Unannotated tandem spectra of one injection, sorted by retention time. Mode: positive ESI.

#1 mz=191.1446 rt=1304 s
> 91.049;60
> 93.068;53
> 96.949;6
> 104.053;33
> 105.059;100
> 118.067;97
> 120.064;39
> 129.946;18
> 141.062;43

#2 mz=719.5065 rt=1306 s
> 95.086;6
> 109.096;7
> 133.081;6
> 267.265;12
> 274.188;4
> 279.130;6
> 282.281;4
> 291.214;4
> 309.197;4
> 311.291;4
> 355.317;6
> 362.774;4
> 421.334;6
> 471.263;4
> 568.845;6
> 577.516;100
> 578.520;52
> 579.522;12
> 692.967;4
> 693.479;8
> 693.981;5
> 701.978;7
> 702.480;9
> 702.984;6
> 703.439;8
> 717.448;5
> 719.505;11

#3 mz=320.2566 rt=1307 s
> 94.065;4
> 104.058;3
> 116.044;3
> 119.073;2
> 132.097;3
> 134.093;2
> 135.109;3
> 167.986;4
> 177.102;3
> 257.074;3
> 258.195;3
> 259.092;3
> 266.124;3
> 266.204;2
> 274.115;3
> 276.152;3
> 278.116;2
> 281.176;2
> 282.213;4
> 284.208;2
> 285.261;2
> 286.096;3
> 289.100;3
> 294.175;3
> 301.242;3
> 304.176;3
> 305.157;3
> 306.159;3
> 307.897;3
> 318.109;3
> 318.220;3
> 318.322;5
> 320.253;100

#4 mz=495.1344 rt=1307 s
> 91.048;18
> 103.047;8
> 104.057;10
> 107.047;25
> 117.062;11
> 119.084;11
> 121.063;28
> 135.038;11
> 136.017;12
> 146.072;14
> 149.057;10
> 277.196;8
> 281.298;7
> 289.170;9
> 290.134;11
> 309.140;8
> 317.194;11
> 322.044;14
> 327.153;9
> 338.114;9
> 347.138;12
> 348.204;8
> 350.066;97
> 351.070;14
> 369.186;10
> 423.322;8
> 424.339;11
> 439.181;8
> 443.267;8
> 457.338;8
> 460.251;8
> 461.171;16
> 476.257;16
> 479.284;8
> 493.289;13
> 495.135;100

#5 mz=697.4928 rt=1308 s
> 95.081;12
> 109.103;18
> 123.112;7
> 133.085;18
> 177.109;5
> 265.156;9
> 267.267;41
> 268.277;6
> 274.178;10
> 283.170;9
> 295.691;8
> 309.189;6
> 311.289;13
> 339.716;9
> 340.767;6
> 341.266;6
> 353.226;10
> 355.315;14
> 362.784;13
> 363.269;6
> 397.233;9
> 399.327;7
> 441.269;5
> 505.403;5
> 509.451;100
> 510.459;34
> 511.470;7
> 546.838;13
> 547.339;12
> 670.962;14
> 671.456;19
> 671.959;6
> 679.966;11
> 680.470;10
> 680.966;6
> 695.407;5

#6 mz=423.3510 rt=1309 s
> 102.006;3
> 285.207;17
> 341.272;78
> 342.270;10
> 343.270;3
> 423.349;100

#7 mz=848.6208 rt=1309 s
> 109.097;8
> 111.111;8
> 296.118;8
> 296.281;8
> 299.255;23
> 337.165;12
> 347.244;100
> 348.259;12
> 352.180;8
> 354.187;7
> 355.073;12
> 371.112;7
> 371.243;17
> 372.252;9
> 388.155;7
> 398.123;8
> 405.252;8
> 413.210;8
> 415.271;13
> 429.334;8
> 457.259;11
> 468.255;9
> 484.256;8
> 485.287;8
> 504.336;9
> 517.251;8
> 537.313;13
> 538.331;8
> 544.361;11
> 552.205;8
> 559.335;7
> 677.437;15
> 796.575;10
> 832.591;10
> 845.926;8
> 848.608;30

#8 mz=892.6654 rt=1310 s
> 281.127;49
> 334.228;48
> 349.124;44
> 353.226;43
> 355.202;77
> 375.221;41
> 377.229;50
> 386.243;62
> 393.337;40
> 402.269;51
> 404.332;41
> 411.342;46
> 420.127;45
> 420.342;40
> 429.241;39
> 437.225;80
> 444.294;49
> 447.267;63
> 453.322;61
> 455.276;43
> 457.309;44
> 458.311;47
> 459.342;73
> 477.300;40
> 479.376;44
> 520.212;41
> 526.285;40
> 532.261;53
> 537.300;60
> 540.321;41
> 575.271;49
> 591.182;40
> 627.337;100
> 734.256;47
> 841.625;43
> 842.623;43

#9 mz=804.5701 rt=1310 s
> 115.076;9
> 271.162;8
> 284.121;8
> 305.108;8
> 326.697;8
> 335.216;9
> 336.208;8
> 349.228;14
> 352.228;9
> 359.223;11
> 361.233;8
> 365.210;8
> 367.253;8
> 380.303;8
> 389.210;9
> 395.264;9
> 399.276;9
> 414.263;20
> 415.272;9
> 417.244;9
> 421.220;16
> 423.138;8
> 451.291;12
> 492.224;9
> 503.818;9
> 511.116;8
> 511.332;9
> 513.181;8
> 520.255;8
> 521.273;10
> 558.225;8
> 751.540;18
> 753.560;11
> 774.331;9
> 788.554;18
> 804.570;100

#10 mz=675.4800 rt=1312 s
> 95.081;30
> 109.101;21
> 111.103;14
> 133.090;44
> 265.160;30
> 267.268;94
> 295.691;23
> 309.189;25
> 311.292;28
> 313.272;78
> 314.275;30
> 331.283;100
> 332.285;64
> 333.286;13
> 353.218;32
> 355.316;35
> 362.235;20
> 362.787;17
> 367.251;14
> 381.333;23
> 384.797;24
> 399.349;17
> 441.262;22
> 505.406;15
> 515.315;45
> 516.310;20
> 524.829;35
> 525.329;23
> 525.826;15
> 608.380;17
> 635.374;14
> 648.954;20
> 649.456;23
> 657.956;20
> 658.456;26
> 673.462;12

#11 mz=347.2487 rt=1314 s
> 91.055;15
> 93.067;7
> 99.042;19
> 100.047;7
> 105.063;10
> 121.098;9
> 127.047;8
> 163.050;7
> 168.100;8
> 169.070;9
> 172.106;8
> 198.140;10
> 253.153;11
> 258.125;7
> 263.241;7
> 274.143;12
> 277.219;37
> 278.222;12
> 279.705;10
> 288.148;9
> 289.175;9
> 295.225;10
> 296.126;7
> 304.104;10
> 308.204;26
> 309.241;17
> 315.160;9
> 317.155;9
> 317.664;9
> 319.205;8
> 320.216;10
> 331.119;10
> 332.223;13
> 340.216;8
> 345.231;19
> 347.245;100

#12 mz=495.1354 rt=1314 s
> 91.050;1
> 102.043;2
> 103.051;4
> 104.058;3
> 105.067;4
> 107.049;4
> 115.053;1
> 116.053;1
> 117.065;3
> 118.070;2
> 119.067;1
> 121.063;2
> 122.036;1
> 130.062;3
> 131.051;3
> 132.059;1
> 133.063;2
> 135.047;1
> 137.060;4
> 146.072;1
> 149.059;1
> 150.059;1
> 164.084;1
> 263.125;1
> 264.133;1
> 265.115;1
> 266.117;4
> 280.129;2
> 281.141;1
> 291.135;1
> 308.139;1
> 309.146;17
> 310.151;3
> 495.133;100

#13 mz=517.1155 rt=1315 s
> 104.101;5
> 107.084;4
> 288.099;3
> 289.121;3
> 315.186;7
> 331.130;66
> 332.131;9
> 383.227;3
> 466.304;5
> 490.256;3
> 515.294;3
> 517.114;100

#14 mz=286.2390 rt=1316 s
> 82.063;4
> 86.056;10
> 95.079;13
> 98.976;4
> 104.063;9
> 105.065;5
> 106.117;5
> 121.060;5
> 132.114;4
> 133.052;4
> 183.058;5
> 259.126;7
> 268.218;41
> 269.221;12
> 279.191;5
> 284.149;7
> 284.332;100
> 286.239;25

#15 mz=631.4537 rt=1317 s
> 95.082;15
> 109.102;31
> 117.089;12
> 123.115;12
> 133.086;51
> 265.162;30
> 267.264;100
> 268.274;28
> 277.208;14
> 286.227;13
> 295.687;12
> 309.191;26
> 311.296;36
> 318.742;13
> 320.243;30
> 335.213;16
> 337.232;25
> 347.213;12
> 353.219;21
> 355.312;20
> 397.245;31
> 399.351;15
> 441.265;14
> 459.273;14
> 472.283;19
> 472.778;17
> 480.802;22
> 481.293;20
> 547.328;14
> 591.348;16
> 605.431;23
> 608.381;13
> 613.918;15
> 614.420;13
> 628.466;19
> 629.372;13

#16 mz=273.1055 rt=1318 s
> 105.023;6
> 105.062;6
> 107.037;5
> 113.044;6
> 117.055;6
> 118.080;6
> 130.077;5
> 140.049;100
> 141.038;5
> 143.071;6
> 167.053;17
> 168.084;6
> 185.067;6
> 213.160;5
> 256.100;5
> 266.097;5
> 271.087;17

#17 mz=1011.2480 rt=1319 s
> 331.129;21
> 332.131;7
> 517.113;100
> 518.117;43
> 519.112;15

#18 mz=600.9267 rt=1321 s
> 95.082;7
> 265.151;8
> 267.267;8
> 273.093;8
> 291.194;12
> 293.211;8
> 308.199;12
> 309.192;11
> 311.286;8
> 315.189;44
> 316.188;8
> 317.124;7
> 317.209;11
> 320.229;18
> 331.206;11
> 333.207;47
> 334.207;31
> 335.212;8
> 347.234;11
> 371.212;9
> 373.284;8
> 383.283;100
> 384.270;16
> 401.284;87
> 402.286;27
> 403.282;19
> 460.225;8
> 467.195;9
> 490.274;8
> 545.262;8
> 547.340;10
> 564.374;8
> 565.390;12
> 598.232;8
> 598.386;17
> 599.337;31

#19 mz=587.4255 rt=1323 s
> 95.079;14
> 105.065;7
> 109.100;31
> 133.083;40
> 265.164;18
> 267.266;100
> 268.275;21
> 283.175;7
> 291.184;14
> 292.198;12
> 309.189;18
> 311.299;24
> 315.193;10
> 316.189;12
> 317.215;10
> 318.219;12
> 320.243;23
> 353.209;22
> 384.234;11
> 397.233;27
> 399.339;15
> 428.276;10
> 441.271;9
> 459.292;9
> 503.309;11
> 529.292;8
> 547.332;17
> 569.320;9
> 585.344;9

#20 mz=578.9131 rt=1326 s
> 103.054;16
> 132.079;16
> 133.085;18
> 174.122;64
> 267.265;73
> 275.206;18
> 277.222;17
> 284.137;17
> 291.200;33
> 293.205;18
> 302.134;18
> 303.140;35
> 310.124;19
> 313.173;74
> 315.185;26
> 316.114;28
> 347.247;70
> 348.250;28
> 358.688;16
> 363.149;19
> 377.218;23
> 390.292;16
> 393.190;18
> 394.267;20
> 409.220;20
> 412.222;17
> 441.249;27
> 461.275;26
> 464.214;19
> 483.326;39
> 504.285;26
> 521.215;23
> 559.363;22
> 560.284;39
> 576.357;29
> 577.374;100

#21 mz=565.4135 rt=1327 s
> 95.080;34
> 97.097;11
> 109.107;10
> 111.115;8
> 117.094;10
> 133.091;33
> 141.120;10
> 265.157;29
> 267.268;100
> 268.274;24
> 288.232;10
> 291.195;23
> 292.194;9
> 309.191;18
> 311.292;23
> 329.195;14
> 337.302;10
> 344.220;10
> 353.217;25
> 354.227;10
> 355.310;14
> 362.224;11
> 375.196;15
> 397.233;12
> 406.242;23
> 406.749;15
> 415.270;9
> 441.264;19
> 485.280;11
> 503.315;25
> 504.288;9
> 510.277;10
> 547.336;27
> 548.326;11
> 549.305;9
> 563.346;28

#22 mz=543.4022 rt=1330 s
> 95.083;19
> 107.074;7
> 109.110;15
> 131.067;7
> 133.086;40
> 265.165;24
> 267.266;100
> 268.272;16
> 283.168;8
> 309.192;13
> 310.196;6
> 311.283;7
> 327.205;8
> 337.308;10
> 347.132;7
> 353.223;16
> 354.214;10
> 355.212;7
> 355.304;10
> 371.229;15
> 374.277;8
> 384.241;15
> 384.743;9
> 397.242;10
> 399.347;9
> 415.247;17
> 439.254;10
> 459.267;13
> 476.301;7
> 485.281;12
> 486.278;10
> 503.305;17
> 504.320;7
> 527.276;7
> 541.350;13

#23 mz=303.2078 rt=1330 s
> 106.075;57
> 109.105;46
> 120.037;53
> 123.129;47
> 125.108;49
> 145.101;54
> 156.146;43
> 255.103;49
> 259.108;69
> 267.143;66
> 267.218;66
> 272.135;51
> 274.160;76
> 277.226;80
> 286.980;28
> 287.176;41
> 289.154;53
> 290.133;55
> 291.187;65
> 296.108;57
> 299.139;100
> 300.216;42
> 301.099;28

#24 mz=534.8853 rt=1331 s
> 105.066;38
> 107.086;33
> 111.051;26
> 119.086;27
> 130.063;27
> 133.086;48
> 137.099;29
> 159.134;26
> 261.213;69
> 267.281;49
> 271.211;39
> 289.149;43
> 298.179;34
> 305.194;37
> 313.175;35
> 319.172;27
> 326.745;26
> 349.170;33
> 353.258;68
> 398.230;26
> 416.298;36
> 425.272;26
> 461.195;38
> 465.302;29
> 466.262;31
> 477.277;33
> 480.223;39
> 496.270;31
> 501.260;39
> 503.265;32
> 517.391;34
> 518.283;52
> 519.268;47
> 520.299;28
> 532.331;90
> 533.314;100

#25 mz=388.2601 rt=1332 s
> 156.136;7
> 275.211;100
> 276.211;13
> 303.208;79
> 304.205;14
> 325.323;11
> 354.167;6
> 371.236;7
> 386.247;6
> 386.373;6

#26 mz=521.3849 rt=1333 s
> 95.081;59
> 96.084;13
> 109.103;27
> 111.113;15
> 118.062;17
> 123.117;22
> 133.087;24
> 151.151;13
> 265.161;17
> 267.150;13
> 267.267;100
> 268.271;34
> 283.161;12
> 288.087;47
> 309.185;51
> 313.157;13
> 319.179;24
> 327.201;19
> 331.206;18
> 345.249;13
> 353.225;34
> 354.226;13
> 355.298;15
> 362.220;42
> 363.212;19
> 371.236;16
> 373.324;17
> 391.147;25
> 397.254;24
> 417.363;14
> 419.356;13
> 441.256;18
> 459.281;26
> 460.283;14
> 503.305;64
> 519.315;33

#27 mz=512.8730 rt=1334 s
> 95.086;88
> 103.047;26
> 133.089;44
> 136.061;27
> 252.141;28
> 257.136;32
> 265.133;36
> 267.262;45
> 278.219;67
> 293.125;27
> 297.121;47
> 298.099;37
> 303.120;25
> 315.206;26
> 316.147;43
> 316.240;29
> 320.145;32
> 326.687;26
> 328.211;26
> 333.191;66
> 338.713;28
> 344.104;25
> 370.252;30
> 373.222;49
> 383.163;26
> 385.248;32
> 413.266;43
> 432.210;27
> 442.753;25
> 455.170;36
> 457.243;29
> 469.240;29
> 498.307;40
> 510.333;46
> 510.464;36
> 511.307;100

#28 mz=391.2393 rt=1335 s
> 96.043;5
> 97.090;3
> 106.062;12
> 107.072;5
> 117.061;13
> 118.064;38
> 130.066;4
> 131.074;5
> 132.079;33
> 144.081;8
> 145.090;10
> 158.100;6
> 174.125;14
> 245.128;4
> 275.203;3
> 276.205;4
> 297.225;3
> 301.093;4
> 305.121;5
> 306.152;5
> 307.184;4
> 316.249;4
> 325.138;4
> 331.207;4
> 333.160;4
> 335.167;18
> 337.244;4
> 339.186;3
> 347.207;10
> 348.212;6
> 356.236;3
> 375.258;3
> 379.207;4
> 381.739;3
> 389.289;5
> 391.241;100

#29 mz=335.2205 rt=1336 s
> 95.076;1
> 96.039;3
> 106.063;1
> 108.046;1
> 112.087;1
> 118.068;1
> 123.084;1
> 130.031;1
> 132.067;1
> 145.092;1
> 174.120;1
> 210.100;1
> 228.015;1
> 234.183;1
> 263.125;1
> 264.141;1
> 270.242;6
> 273.177;1
> 274.198;1
> 275.225;1
> 277.234;2
> 278.080;1
> 279.144;1
> 289.197;1
> 290.133;2
> 291.238;1
> 303.152;1
> 303.695;2
> 316.057;1
> 317.254;1
> 318.193;1
> 319.179;1
> 328.192;2
> 331.118;1
> 333.205;9
> 335.220;100

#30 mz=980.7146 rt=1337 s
> 91.047;4
> 117.084;8
> 123.111;4
> 137.127;5
> 217.218;4
> 267.332;5
> 268.275;8
> 273.217;4
> 274.164;4
> 300.071;4
> 327.213;4
> 333.147;4
> 338.122;4
> 339.263;5
> 341.206;8
> 364.241;4
> 374.223;4
> 412.271;5
> 419.018;4
> 478.268;4
> 509.304;4
> 518.259;4
> 536.199;5
> 551.350;8
> 578.246;4
> 607.237;5
> 617.333;4
> 703.547;4
> 725.431;5
> 928.685;12
> 945.653;4
> 946.660;9
> 947.654;6
> 964.713;12
> 965.663;5
> 980.701;100

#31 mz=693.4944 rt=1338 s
> 174.128;7
> 319.184;4
> 335.211;12
> 341.201;4
> 347.246;100
> 348.249;26
> 349.253;8
> 376.254;8
> 377.253;5
> 462.252;4
> 509.448;5
> 523.470;4
> 551.505;17
> 552.506;8
> 691.413;5
> 693.484;59

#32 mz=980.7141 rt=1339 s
> 109.093;14
> 111.113;5
> 117.083;4
> 133.082;16
> 267.260;4
> 305.164;5
> 309.200;13
> 312.351;5
> 315.152;4
> 335.220;6
> 347.236;9
> 349.271;4
> 357.190;7
> 367.180;4
> 407.296;6
> 412.233;5
> 416.086;4
> 484.166;4
> 506.097;4
> 523.300;4
> 540.186;4
> 572.275;5
> 604.318;6
> 618.214;5
> 644.333;5
> 671.418;5
> 688.305;4
> 801.984;4
> 831.031;4
> 928.652;10
> 946.670;16
> 948.629;4
> 963.660;15
> 964.459;5
> 964.674;13
> 980.710;100

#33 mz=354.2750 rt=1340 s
> 156.140;13
> 241.227;4
> 269.221;100
> 270.229;21

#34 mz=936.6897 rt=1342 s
> 112.130;23
> 133.087;23
> 260.203;18
> 286.239;23
> 343.158;21
> 352.140;20
> 368.237;20
> 371.185;19
> 383.290;18
> 385.214;22
> 387.273;19
> 408.308;27
> 424.289;35
> 459.273;20
> 461.340;18
> 472.323;19
> 484.237;23
> 488.115;28
> 554.325;22
> 556.346;22
> 559.317;21
> 576.313;23
> 585.288;27
> 596.308;19
> 597.284;23
> 622.351;20
> 625.328;27
> 626.362;24
> 627.348;100
> 635.318;18
> 638.480;18
> 749.426;22
> 803.408;22
> 884.600;22
> 916.810;22
> 922.602;39

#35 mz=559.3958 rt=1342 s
> 98.093;28
> 107.080;18
> 133.083;57
> 278.107;20
> 283.173;18
> 286.105;28
> 291.115;19
> 304.121;20
> 309.190;31
> 319.228;23
> 327.194;23
> 335.205;27
> 337.248;20
> 342.105;18
> 344.216;19
> 355.249;19
> 370.242;19
> 380.315;18
> 429.243;31
> 443.265;23
> 459.296;22
> 486.200;20
> 489.297;100
> 490.290;31
> 498.234;20
> 503.346;26
> 507.292;40
> 523.354;18
> 527.271;20
> 530.263;20
> 542.221;21
> 542.339;22
> 545.248;21
> 547.338;31
> 556.314;34
> 557.330;65

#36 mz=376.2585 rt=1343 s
> 91.050;6
> 106.062;11
> 108.040;5
> 117.068;6
> 118.064;8
> 120.077;4
> 130.071;3
> 132.077;11
> 174.125;6
> 263.231;3
> 264.241;3
> 265.136;3
> 266.195;4
> 272.247;3
> 291.156;3
> 293.198;3
> 301.164;5
> 304.151;4
> 319.139;3
> 321.181;8
> 335.199;3
> 339.237;3
> 340.175;3
> 341.223;6
> 347.224;3
> 349.819;3
> 355.264;3
> 357.255;4
> 358.240;3
> 358.671;2
> 359.213;4
> 360.255;4
> 361.222;3
> 374.276;13
> 374.359;10
> 376.260;100

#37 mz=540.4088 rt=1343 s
> 119.088;32
> 133.077;26
> 268.227;24
> 273.216;23
> 275.975;24
> 277.219;35
> 278.173;30
> 280.196;27
> 283.141;23
> 289.140;27
> 295.214;33
> 307.174;27
> 309.225;40
> 327.212;26
> 347.294;23
> 367.248;25
> 371.210;23
> 397.222;31
> 399.263;25
> 405.190;21
> 409.211;28
> 441.262;24
> 459.180;26
> 468.166;27
> 470.339;29
> 484.229;35
> 485.267;32
> 487.264;28
> 488.257;55
> 489.293;61
> 496.151;30
> 514.252;24
> 523.368;65
> 524.374;32
> 525.359;24
> 538.345;100

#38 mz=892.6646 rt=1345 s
> 95.077;43
> 111.065;42
> 121.102;48
> 123.123;50
> 133.085;60
> 295.121;50
> 327.321;47
> 333.148;44
> 370.177;55
> 380.145;49
> 383.274;68
> 399.340;57
> 411.214;42
> 435.297;50
> 441.294;41
> 443.156;45
> 460.274;40
> 463.254;50
> 471.166;52
> 474.268;82
> 490.331;50
> 495.263;46
> 523.270;67
> 533.219;46
> 534.330;39
> 567.369;43
> 583.271;46
> 588.259;46
> 598.322;39
> 777.812;41
> 841.577;73
> 858.648;100
> 876.614;90
> 877.466;47
> 877.664;56
> 878.604;62

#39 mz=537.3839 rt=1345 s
> 91.050;10
> 95.078;9
> 115.074;9
> 133.084;28
> 157.117;9
> 263.127;7
> 265.154;9
> 267.174;7
> 270.227;7
> 293.198;8
> 305.159;8
> 309.226;10
> 331.160;6
> 333.201;8
> 340.118;6
> 347.223;6
> 349.178;8
> 353.246;6
> 371.229;11
> 373.210;6
> 397.254;12
> 423.325;14
> 441.259;8
> 450.264;7
> 459.281;12
> 460.179;7
> 463.275;8
> 474.325;9
> 475.242;8
> 501.309;12
> 503.294;15
> 505.397;6
> 518.234;9
> 519.323;7
> 523.384;21
> 535.301;100

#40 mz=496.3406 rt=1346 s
> 101.019;4
> 104.107;19
> 105.066;6
> 115.048;4
> 131.047;4
> 158.089;4
> 283.240;5
> 286.145;5
> 293.205;7
> 324.113;5
> 325.680;4
> 337.071;4
> 337.245;5
> 349.179;5
> 359.220;6
> 361.209;4
> 371.173;5
> 388.175;6
> 395.104;4
> 396.269;4
> 401.279;4
> 415.256;6
> 419.241;4
> 421.192;5
> 437.284;8
> 443.185;7
> 450.212;5
> 454.274;5
> 459.277;15
> 469.187;8
> 477.284;5
> 478.316;17
> 479.330;6
> 482.261;6
> 494.294;15
> 496.337;100

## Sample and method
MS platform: micrOTOF-Q II
Study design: Marine bacteria isolated from Brazilian waters were grown in A1 liquid medium and extracted with ethyl acetate. The design compares different isolates against a medium-only control.
Preparation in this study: Cultivation in A1 liquid medium, ethyl acetate extraction, LC-MS on micrOTOF-Q II.
Sample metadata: medium: A1 liquid medium; method: micrOTOF-Q II; material: bacterial culture extract; extract: ethyl acetate; run type: medium control
Project: Marine Bacteria from Sao / Brazil
Repository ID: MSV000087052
